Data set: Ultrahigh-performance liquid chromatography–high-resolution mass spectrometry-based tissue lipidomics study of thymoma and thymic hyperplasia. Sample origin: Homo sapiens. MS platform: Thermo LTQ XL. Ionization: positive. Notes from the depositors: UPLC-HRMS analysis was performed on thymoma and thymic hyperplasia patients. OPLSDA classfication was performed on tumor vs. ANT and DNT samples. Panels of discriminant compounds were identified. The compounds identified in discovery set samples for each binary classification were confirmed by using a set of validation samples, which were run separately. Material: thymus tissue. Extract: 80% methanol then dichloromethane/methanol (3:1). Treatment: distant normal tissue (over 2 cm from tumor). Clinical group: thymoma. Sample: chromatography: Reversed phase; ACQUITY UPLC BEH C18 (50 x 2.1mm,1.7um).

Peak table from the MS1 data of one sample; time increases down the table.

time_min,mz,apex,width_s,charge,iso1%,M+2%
7.74,176.106,3.3e3,41,-,-,-
7.76,814.546,5.1e3,21,-,-,-
7.76,117.101,3.8e3,71,-,-,-
7.77,762.525,3.1e4,22,1,39,-
7.77,196.154,5.5e3,43,-,-,-
7.77,852.688,4.5e3,18,-,-,-
7.77,1039.780,4.2e3,51,1,39,-
7.77,416.371,3.6e3,73,-,-,-
7.81,139.122,6.8e3,64,-,-,-
7.81,824.658,4.1e3,63,-,-,-
7.83,746.567,6.1e4,12,1,36,7
7.83,150.112,7.2e3,54,-,-,-
7.86,812.541,5.4e4,18,1,43,-
7.86,838.556,1.0e4,20,1,52,-
7.86,531.348,5.9e3,70,-,-,-
7.86,970.770,3.1e3,59,-,-,-
7.88,692.555,7.0e3,14,1,46,-
7.88,240.180,5.1e3,36,-,-,-
7.88,743.603,3.3e3,13,-,-,-
7.88,265.007,3.1e3,78,-,-,-
7.90,130.158,3.1e4,91,-,-,-
7.90,796.582,2.1e4,12,1,53,13
7.90,880.588,2.1e4,15,1,42,-
7.90,600.517,3.3e3,54,-,-,-
7.90,326.268,3.2e3,16,-,-,-
7.92,141.113,1.6e4,86,-,-,-
7.92,196.791,6.8e3,12,-,-,-
7.93,614.187,4.1e3,16,-,-,-
7.95,324.216,2.8e4,67,-,-,-
7.97,118.141,3.6e3,15,-,-,-
7.97,786.599,3.1e3,10,-,-,-
7.99,196.788,7.5e3,16,-,-,-
7.99,638.212,7.2e3,12,-,-,-
8.00,800.613,1.1e4,12,1,50,18
8.00,129.102,3.8e3,45,-,-,-
8.04,661.641,1.1e4,44,-,-,-
8.04,158.117,4.6e3,10,-,-,-
8.08,402.392,3.3e3,98,-,-,-
8.08,1024.798,3.3e3,11,-,-,-
8.09,756.552,4.0e4,12,1,36,-
8.09,660.638,2.1e4,58,-,-,-
8.09,782.567,1.3e4,15,1,48,-
8.09,718.571,6.7e3,23,1,45,-
8.11,103.122,4.0e4,91,-,-,-
8.11,104.106,2.4e4,85,-,-,-
8.11,198.678,5.4e3,10,-,-,-
8.11,502.290,5.2e3,14,-,-,-
8.11,378.999,3.2e3,123,-,-,-
8.13,116.081,6.6e3,51,-,-,-
8.13,325.219,4.6e3,31,-,-,-
8.13,767.539,4.4e3,16,-,-,-
8.13,180.080,3.1e3,24,-,-,-
8.15,102.125,5.0e3,4,-,-,-
8.15,791.550,4.0e3,31,-,-,-
8.15,173.201,3.7e3,36,-,-,-
8.15,336.007,3.3e3,84,-,-,-
8.16,196.786,5.6e3,5,-,-,-
8.16,833.597,3.8e3,20,-,-,-
8.18,100.111,2.1e4,92,-,-,-
8.18,766.535,8.1e3,17,-,-,-
8.18,997.770,5.9e3,28,-,-,-
8.20,810.521,6.9e3,22,-,-,-
8.20,273.493,4.9e3,47,-,-,-
8.20,968.734,4.2e3,21,1,63,-
8.20,684.200,3.2e3,47,-,-,-
8.22,595.583,8.0e3,15,-,-,-
8.24,100.075,7.2e3,71,-,-,-
8.25,790.547,2.3e4,19,-,-,-
8.25,111.091,2.1e4,87,-,-,-
8.25,114.065,8.3e3,47,-,-,-
8.25,196.790,7.0e3,15,-,-,-
8.25,792.551,4.5e3,13,-,-,-
8.25,798.596,3.6e3,20,-,-,-
8.27,594.580,2.3e4,13,-,-,-
8.27,464.371,4.1e3,25,-,-,-
8.29,437.344,1.3e4,88,-,-,-
8.29,996.767,1.1e4,19,-,-,-
8.29,143.154,7.1e3,37,-,-,-
8.29,522.522,6.0e3,11,1,35,-
8.31,221.060,1.4e4,97,-,-,-
8.31,1022.783,1.3e4,36,1,77,-
8.31,875.531,3.4e3,21,-,-,-
8.32,751.544,6.2e3,16,-,-,-
8.32,604.578,5.0e3,12,1,58,-
8.32,294.981,4.8e3,82,-,-,-
8.34,115.122,2.4e4,90,-,-,-
8.34,522.595,1.3e4,56,-,-,-
8.34,196.792,7.2e3,6,-,-,-
8.34,995.755,5.4e3,44,-,-,-
8.36,130.122,5.1e3,10,-,-,-
8.38,175.163,7.5e3,34,-,-,-
8.38,768.550,4.9e3,16,1,60,-
8.40,812.604,7.1e3,13,-,-,-
8.41,750.540,1.4e4,19,-,-,-
8.41,680.499,3.6e3,6,-,-,-
8.43,731.488,1.0e4,10,1,51,-
8.43,708.546,6.3e3,14,-,-,-
8.43,607.369,4.4e3,19,-,-,-
8.43,709.484,4.0e3,14,-,-,-
8.45,734.524,6.7e3,13,-,-,-
8.47,663.452,5.1e4,10,1,35,9
8.47,952.741,1.2e4,50,-,-,-
8.47,981.776,1.0e4,41,-,-,-
8.47,196.787,7.7e3,5,-,-,-
8.47,685.432,7.1e3,12,1,42,-
8.47,754.534,6.8e3,13,1,46,-
8.47,836.615,5.6e3,14,1,66,-
8.47,523.598,4.9e3,40,-,-,-
8.48,764.571,1.6e4,13,1,48,19
8.48,744.568,3.7e3,8,-,-,-
8.50,708.537,9.5e3,12,1,50,-
8.50,708.481,8.1e3,15,1,65,-
8.50,708.454,5.2e3,8,1,48,-
8.50,708.565,4.5e3,11,-,-,-
8.50,721.503,4.2e3,10,-,-,-
8.52,478.291,1.2e4,14,-,-,-
8.52,582.507,1.1e4,12,1,35,-
8.52,906.603,8.6e3,15,1,43,-
8.52,658.538,6.5e3,14,1,46,-
8.52,807.613,5.3e3,16,1,66,-
8.54,980.773,1.8e4,47,-,-,-
8.54,994.751,7.4e3,59,-,-,-
8.54,953.744,7.1e3,43,-,-,-
8.54,551.304,5.2e3,9,-,-,-
8.54,686.569,4.6e3,13,-,-,-
8.54,982.779,3.6e3,52,-,-,-
8.54,708.470,3.4e3,9,-,-,-
8.54,429.274,3.3e3,10,-,-,-
8.55,965.782,5.1e3,40,-,-,-
8.55,146.173,3.8e3,37,-,-,-
8.57,610.538,7.5e3,17,1,32,-
8.57,220.039,3.9e3,8,-,-,-
8.59,937.749,5.0e3,38,-,-,-
8.61,109.075,8.5e3,34,-,-,-
8.62,908.715,3.9e3,27,-,-,-
8.64,1006.788,3.4e4,33,-,-,-
8.64,719.603,7.9e3,15,1,45,-
8.66,978.757,2.8e4,37,1,62,-
8.66,963.765,2.5e4,45,1,31,-
8.66,850.673,5.5e3,34,-,-,-
8.68,636.554,1.0e4,14,1,41,-
8.68,936.747,8.3e3,41,-,-,-
8.69,972.784,3.4e3,25,-,-,-
8.71,962.763,3.8e4,29,-,-,-
8.71,1007.791,2.1e4,34,1,32,10
8.71,838.556,1.0e4,25,-,-,-
8.71,964.777,8.0e3,49,-,-,-
8.75,520.506,1.5e4,12,-,-,-
8.75,560.499,6.3e3,14,1,38,-
8.75,983.713,3.2e3,11,-,-,-
8.76,814.556,4.1e4,26,-,-,-
8.76,196.788,1.0e4,12,-,-,-
8.76,609.526,7.5e3,20,-,-,-
8.78,939.686,3.2e3,25,-,-,-
8.80,734.592,4.8e4,19,-,-,-
8.80,734.547,4.2e4,8,-,-,-
8.80,734.642,1.1e4,6,-,-,-
8.80,734.490,8.2e3,7,-,-,-
8.80,734.680,8.2e3,12,-,-,-
8.80,752.555,6.6e3,15,1,47,-
8.80,521.509,6.2e3,13,-,-,-
8.80,839.559,4.4e3,26,-,-,-
8.80,735.432,4.1e3,10,-,-,-
8.81,757.552,1.4e4,15,-,-,-
8.81,198.677,6.8e3,15,-,-,-
8.81,918.522,4.7e3,11,-,-,-
8.81,520.493,4.2e3,7,-,-,-
8.81,734.865,4.0e3,13,-,-,-
8.81,732.559,3.9e3,15,-,-,-
8.83,608.523,1.8e4,21,-,-,-
8.83,735.536,1.7e4,15,1,33,-
8.83,990.792,1.2e4,40,-,-,-
8.83,850.534,8.9e3,14,1,56,-
8.83,735.477,4.8e3,5,-,-,-
8.83,734.857,4.7e3,12,-,-,-
8.83,146.165,4.6e3,27,-,-,-
8.83,822.541,4.5e3,9,-,-,-
8.83,734.893,4.3e3,7,-,-,-
8.83,745.064,3.2e3,7,-,-,-
8.85,815.559,1.9e4,29,1,25,-
8.85,183.645,1.2e4,16,-,-,-
8.85,801.565,1.2e4,9,-,-,-
8.85,734.793,4.8e3,7,-,-,-
8.85,734.318,4.8e3,8,-,-,-
8.85,734.875,4.0e3,8,-,-,-
8.85,188.127,3.2e3,100,-,-,-
8.86,756.549,3.6e4,12,-,-,-
8.86,731.643,1.3e4,16,1,58,-
8.86,735.629,8.0e3,16,-,-,-
8.86,731.668,6.6e3,15,-,-,-
8.86,183.895,5.6e3,14,-,-,-
8.86,890.526,4.2e3,11,-,-,-
8.86,182.904,4.1e3,14,-,-,-
8.86,734.328,3.4e3,8,-,-,-
8.88,734.602,4.6e4,13,1,52,13
8.88,734.519,2.0e4,15,1,49,-
8.88,734.468,1.0e4,16,1,55,-
8.88,734.416,7.8e3,11,3,88,-
8.88,198.678,5.0e3,12,-,-,-
8.88,776.540,4.1e3,20,-,-,-
8.88,772.521,4.0e3,14,-,-,-
8.88,735.441,3.8e3,7,-,-,-
8.88,952.760,3.6e3,6,-,-,-
8.88,745.557,3.4e3,9,-,-,-
8.88,735.679,3.4e3,10,-,-,-
8.88,918.736,3.1e3,14,-,-,-
8.90,792.551,5.4e4,13,-,-,-
8.90,734.637,2.5e4,10,1,42,-
8.90,734.511,2.0e4,12,1,41,-
8.90,734.498,1.8e4,13,1,47,-
8.90,726.543,1.4e4,23,-,-,-
8.90,935.734,1.2e4,42,-,-,-
8.90,734.688,1.1e4,8,1,43,-
8.90,734.448,7.9e3,10,1,61,-
8.90,734.423,5.9e3,10,-,-,-
8.90,802.568,4.8e3,13,-,-,-
8.90,794.556,4.8e3,12,-,-,-
8.90,759.065,4.7e3,8,-,-,-
8.90,779.557,4.0e3,13,-,-,-
8.91,760.542,3.8e4,10,1,61,-
8.91,753.585,1.2e4,13,1,64,-
8.91,273.493,1.1e4,7,-,-,-
8.91,734.703,6.4e3,13,-,-,-
8.91,734.408,6.1e3,10,-,-,-
8.91,734.776,4.9e3,14,-,-,-
8.91,186.854,4.2e3,11,-,-,-
8.93,760.656,2.4e4,15,-,-,-
8.93,734.665,9.5e3,8,-,-,-
8.93,731.560,8.4e3,15,-,-,-
8.93,760.414,7.6e3,8,1,68,-
8.93,730.538,5.9e3,15,-,-,-
8.93,798.598,5.6e3,17,-,-,-
8.93,760.796,4.6e3,7,-,-,-
8.93,734.801,4.5e3,12,-,-,-
8.94,760.512,2.4e4,16,1,55,-
8.94,768.549,1.4e4,14,1,49,-
8.94,760.780,7.4e3,5,-,-,-
8.94,760.394,6.8e3,18,2,89,-
8.94,890.653,6.7e3,11,1,49,-
8.94,731.658,6.5e3,12,-,-,-
8.94,760.304,5.4e3,11,-,-,-
8.94,198.681,4.1e3,13,-,-,-
8.94,735.477,3.8e3,8,-,-,-
8.96,760.638,3.5e4,15,1,46,-
8.96,934.731,2.2e4,31,-,-,-
8.96,734.622,1.8e4,18,-,-,-
8.96,761.641,1.6e4,13,-,-,-
8.96,760.459,1.3e4,12,1,52,-
8.96,760.704,1.2e4,15,-,-,-
8.96,760.715,1.1e4,14,-,-,-
8.96,784.569,8.0e3,13,-,-,-
8.96,727.546,7.8e3,11,-,-,-
8.96,198.674,6.3e3,17,-,-,-
8.96,794.688,5.9e3,17,-,-,-
8.96,760.351,5.5e3,16,2,82,-
8.96,758.075,3.1e3,11,-,-,-
8.98,734.540,2.8e4,5,-,-,-
8.98,793.554,2.2e4,14,-,-,-
8.98,761.529,1.5e4,13,-,-,-
8.98,283.741,1.2e4,27,-,-,-
8.98,761.512,8.8e3,17,-,-,-
8.98,761.443,7.3e3,11,-,-,-
8.98,760.289,4.2e3,12,-,-,-
8.98,761.213,3.9e3,6,-,-,-
8.98,198.666,3.8e3,17,-,-,-
8.98,759.072,3.7e3,10,-,-,-
8.98,761.268,3.1e3,10,-,-,-
8.99,190.148,1.6e4,18,-,-,-
8.99,764.593,1.6e4,16,-,-,-
8.99,196.788,1.3e4,4,-,-,-
8.99,944.536,6.7e3,17,1,55,-
8.99,848.555,5.7e3,11,-,-,-
8.99,760.213,4.3e3,12,-,-,-
8.99,760.325,3.4e3,9,-,-,-
9.01,782.564,6.2e4,13,1,37,-
9.01,763.608,1.2e4,8,-,-,-
9.01,916.543,7.7e3,11,-,-,-
9.01,771.572,7.6e3,12,2,82,-
9.01,760.794,7.6e3,7,1,55,-
9.01,760.382,6.9e3,10,3,151,-
9.01,760.813,5.1e3,11,2,58,-
9.01,760.845,4.8e3,13,2,65,-
9.01,760.936,4.7e3,11,2,142,-
9.01,190.274,4.7e3,12,-,-,-
9.01,763.025,4.3e3,15,-,-,-
9.01,326.268,3.2e3,23,-,-,-
9.02,760.520,2.7e4,13,-,-,-
9.02,760.501,1.5e4,12,1,73,25
9.02,760.404,8.0e3,13,2,76,-
9.02,798.538,7.4e3,16,-,-,-
9.02,760.366,6.8e3,11,2,90,-
9.02,190.399,6.7e3,18,-,-,-
9.02,760.805,5.3e3,16,2,56,-
9.02,761.382,4.8e3,11,-,-,-
9.02,760.276,4.4e3,13,-,-,-
9.02,760.265,3.9e3,6,-,-,-
9.02,761.721,3.1e3,6,-,-,-
9.04,760.664,2.0e4,11,1,41,17
9.04,760.687,1.8e4,12,1,30,-
9.04,760.477,1.7e4,16,1,48,-
9.04,564.533,1.4e4,12,1,50,-
9.04,876.550,1.4e4,15,1,46,-
9.04,761.657,1.1e4,14,1,32,-
9.04,761.686,8.9e3,16,-,-,-
9.04,810.549,5.9e3,16,-,-,-
9.04,759.582,5.9e3,6,-,-,-
9.04,794.569,5.4e3,15,1,43,-
9.04,810.681,4.6e3,9,-,-,-
9.04,760.195,4.6e3,7,-,-,-
9.04,760.970,4.1e3,11,-,-,-
9.04,797.083,3.2e3,10,-,-,-
9.06,761.619,4.0e4,17,-,-,-
9.06,198.672,1.1e4,15,-,-,-
9.06,760.770,7.3e3,14,-,-,-
9.06,794.676,6.9e3,15,-,-,-
9.06,811.559,6.6e3,6,-,-,-
9.06,429.275,5.6e3,27,-,-,-
9.06,760.315,5.5e3,12,2,126,-
9.06,965.862,5.0e3,25,-,-,-
9.06,760.855,4.7e3,12,2,65,-
9.06,965.786,4.2e3,7,-,-,-
9.06,761.401,4.1e3,7,3,115,-
9.06,1020.766,4.0e3,21,-,-,-
9.06,844.533,3.6e3,11,-,-,-
9.06,917.547,3.5e3,4,-,-,-
9.06,315.386,3.1e3,25,-,-,-
9.07,836.613,4.9e4,15,1,54,19
9.07,196.790,1.4e4,11,-,-,-
9.07,760.695,1.4e4,13,1,38,-
9.07,760.469,1.4e4,13,1,56,-
9.07,832.578,1.1e4,10,1,48,-
9.07,762.567,9.5e3,16,-,-,-
9.07,799.541,4.8e3,11,-,-,-
9.07,202.652,4.1e3,15,-,-,-
9.07,920.579,3.7e3,12,-,-,-
9.07,926.566,3.5e3,9,-,-,-
9.07,785.642,3.5e3,12,-,-,-
9.09,273.493,9.9e3,12,-,-,-
9.09,760.450,8.2e3,17,1,46,-
9.09,760.409,5.4e3,5,-,-,-
9.09,609.591,5.1e3,13,-,-,-
9.09,618.153,4.7e3,25,-,-,-
9.09,760.338,4.2e3,13,2,118,-
9.09,761.713,4.1e3,13,-,-,-
9.09,937.750,3.7e3,22,-,-,-
9.09,654.331,3.3e3,8,-,-,-
9.09,241.468,3.2e3,24,-,-,-
9.10,198.667,6.3e3,10,-,-,-
9.10,811.647,4.4e3,10,-,-,-
9.10,655.467,4.0e3,14,-,-,-
9.10,810.694,3.4e3,10,-,-,-
9.12,783.634,2.6e4,16,-,-,-
9.12,810.686,3.6e3,8,-,-,-
9.12,706.575,3.1e3,10,-,-,-
9.14,965.701,1.0e4,17,-,-,-
9.14,980.773,9.6e3,20,-,-,-
9.14,639.494,7.3e3,9,-,-,-
9.14,702.541,6.9e3,15,-,-,-
9.14,198.662,3.9e3,21,-,-,-
9.14,796.618,3.5e3,17,-,-,-
9.14,786.668,3.2e3,9,-,-,-
9.15,786.578,1.6e4,14,1,34,-
9.15,964.775,1.0e4,15,-,-,-
9.15,981.675,6.1e3,15,1,82,-
9.15,786.532,4.2e3,11,-,-,-
9.17,784.637,1.2e4,16,-,-,-
9.17,936.748,5.7e3,12,-,-,-
9.18,109.866,5.2e3,11,-,-,-
9.18,1021.772,4.4e3,15,-,-,-
9.18,1008.800,4.4e3,16,-,-,-
9.18,786.657,3.5e3,5,-,-,-
9.20,966.703,5.9e3,13,1,51,-
9.20,550.553,5.1e3,11,-,-,-
9.22,760.655,5.3e3,7,-,-,-
9.22,965.791,3.6e3,5,-,-,-
9.24,810.645,1.1e4,13,-,-,-
9.24,1004.772,6.8e3,47,-,-,-
9.24,900.690,3.8e3,20,1,82,-
9.24,760.491,3.3e3,8,-,-,-
9.25,946.767,6.5e3,23,-,-,-
9.25,761.565,5.3e3,6,-,-,-
9.25,780.632,3.2e3,54,-,-,-
9.27,809.650,2.6e4,15,1,54,-
9.27,991.797,1.2e4,24,-,-,-
9.27,1006.743,3.2e3,25,-,-,-
9.29,123.055,5.5e4,36,-,-,-
9.29,636.556,3.3e3,16,-,-,-
9.30,566.548,6.3e3,16,1,49,-
9.32,708.510,5.4e4,52,1,34,8
9.36,812.596,5.1e3,6,-,-,-
9.41,143.154,3.2e3,11,-,-,-
9.44,974.797,4.0e3,9,-,-,-
9.44,790.624,3.3e3,9,-,-,-
9.44,600.517,3.2e3,53,-,-,-
9.46,582.591,1.0e4,13,1,40,-
9.46,1005.776,3.6e3,54,-,-,-
9.48,786.639,2.8e4,20,1,50,12
9.48,788.570,5.2e3,24,-,-,-
9.50,786.674,1.6e4,7,1,50,-
9.50,786.532,1.6e4,17,1,61,-
